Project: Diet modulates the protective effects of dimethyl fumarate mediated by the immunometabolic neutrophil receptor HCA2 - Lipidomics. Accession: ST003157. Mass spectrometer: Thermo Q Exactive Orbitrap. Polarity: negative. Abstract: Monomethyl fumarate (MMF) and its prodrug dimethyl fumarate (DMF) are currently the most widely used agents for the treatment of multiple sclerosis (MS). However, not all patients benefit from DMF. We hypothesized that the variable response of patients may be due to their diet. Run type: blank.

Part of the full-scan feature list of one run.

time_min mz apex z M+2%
34.95 928.679 2.8e4 - -
34.95 1001.811 2.7e4 - -
34.95 1155.930 2.3e4 1 -
34.95 697.400 2.2e4 - -
34.95 1211.993 2.1e4 - -
34.95 736.830 1.8e4 - -
34.95 1267.053 1.7e4 - -
34.95 568.772 1.7e4 - -
34.97 1340.748 3.0e4 - -
34.97 976.765 3.0e4 - -
34.97 882.646 3.0e4 - -
34.97 1201.785 2.9e4 - -
34.97 1124.767 2.6e4 - -
34.97 763.492 2.1e4 - -
34.97 330.964 2.0e4 - -
34.97 725.432 1.9e4 - -
34.97 718.856 1.9e4 - -
35.00 1030.818 1.9e4 - -
35.02 672.906 2.4e4 - -
35.02 1032.813 2.2e4 - -
35.02 780.877 2.0e4 - -
35.04 1192.755 2.0e4 - -
35.04 883.648 2.0e4 - -
35.04 1184.961 1.9e4 - -
35.04 1128.748 1.8e4 - -
35.06 891.723 3.3e4 - -
35.06 991.813 2.1e4 - -
35.06 492.916 2.1e4 - -
35.06 1364.795 2.0e4 - -
35.06 1095.820 1.9e4 - -
35.06 283.264 1.8e4 - -
35.08 672.411 3.3e4 - -
35.08 851.093 3.2e4 - -
35.08 1305.113 2.9e4 - -
35.08 1540.720 2.4e4 - -
35.08 772.884 2.4e4 - -
35.08 846.585 2.4e4 - -
35.08 1134.794 2.3e4 - -
35.08 668.843 2.3e4 - -
35.08 1163.803 2.1e4 - -
